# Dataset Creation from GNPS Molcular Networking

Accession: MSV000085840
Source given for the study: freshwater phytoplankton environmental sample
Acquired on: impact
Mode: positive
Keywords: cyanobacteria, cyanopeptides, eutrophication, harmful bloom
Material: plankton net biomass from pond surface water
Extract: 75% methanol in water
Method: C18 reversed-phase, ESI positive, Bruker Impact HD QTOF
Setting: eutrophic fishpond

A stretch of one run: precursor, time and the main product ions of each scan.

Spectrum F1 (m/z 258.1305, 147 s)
104.107: 1000
125.000: 303
184.073: 225
105.110: 70
86.096: 34
166.063: 33

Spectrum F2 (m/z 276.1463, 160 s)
200.085: 1000
141.011: 217
201.088: 150
244.076: 122
230.139: 89
185.063: 69
260.114: 68
212.129: 59
242.102: 51
130.049: 44
132.101: 43
202.099: 43
142.016: 43
113.000: 42

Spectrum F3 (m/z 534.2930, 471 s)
169.097: 1000
282.180: 563
141.103: 429
353.219: 279
183.149: 266
211.145: 259
279.134: 219
185.128: 142
463.255: 116
253.119: 96
254.187: 94
157.134: 90
170.100: 88
325.224: 87
283.184: 84
86.096: 82
182.080: 78
534.286: 59

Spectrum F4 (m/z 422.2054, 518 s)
121.028: 1000
168.102: 761
114.055: 540
112.087: 225
197.128: 177
250.107: 171
363.156: 157
150.091: 131
173.104: 124
156.077: 113
172.060: 97
122.032: 90
227.152: 89
199.144: 78
422.204: 77
169.106: 76
243.133: 72
122.096: 71

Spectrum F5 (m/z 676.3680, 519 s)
229.155: 1000
377.182: 438
306.146: 413
285.155: 298
214.119: 199
420.225: 192
235.107: 179
136.076: 176
300.192: 172
349.189: 145
403.198: 131
448.219: 131
332.161: 117
230.158: 114
378.185: 96
183.150: 95
282.181: 91
169.096: 85

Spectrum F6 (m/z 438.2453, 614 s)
204.102: 1000
292.203: 854
147.044: 562
421.213: 498
218.117: 200
293.205: 136
422.217: 132
275.176: 115
205.104: 97
274.193: 69
221.129: 65
148.048: 50
129.138: 38
318.182: 36

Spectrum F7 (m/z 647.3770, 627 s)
279.134: 1000
298.213: 507
185.128: 462
280.137: 161
157.133: 155
350.171: 152
369.250: 97
299.216: 80
169.098: 65
256.167: 58
253.190: 47
186.131: 44
86.097: 37
141.102: 34
341.256: 31
351.174: 31

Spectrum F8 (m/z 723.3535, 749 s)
692.305: 1000
693.309: 403
531.219: 112
694.307: 81
649.300: 72
515.225: 72
648.317: 58
134.095: 56
503.223: 50
299.150: 48
167.092: 44

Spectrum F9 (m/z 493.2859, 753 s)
154.159: 1000
213.069: 668
185.165: 362
253.227: 302
144.011: 155
281.222: 151
312.137: 101
155.162: 80
213.160: 78
254.231: 58
214.073: 56
86.096: 48
186.168: 34
184.073: 33

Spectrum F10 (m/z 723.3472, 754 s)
692.305: 1000
693.309: 398
531.218: 127
648.315: 87
649.304: 78
694.312: 71
299.150: 69
167.092: 58
515.225: 56
295.130: 48
503.225: 41
134.096: 41
321.143: 30

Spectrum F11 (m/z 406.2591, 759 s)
128.107: 1000
241.191: 742
199.181: 321
230.138: 205
269.185: 139
212.128: 128
286.213: 123
325.213: 120
227.176: 120
242.195: 109
248.149: 106
129.110: 79
131.118: 77
277.193: 61
86.097: 58
322.214: 51

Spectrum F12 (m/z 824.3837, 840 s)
279.133: 1000
388.188: 290
280.136: 119
366.164: 107
185.092: 99
159.076: 88
389.195: 71
459.223: 66
360.191: 64
157.098: 56
272.160: 46
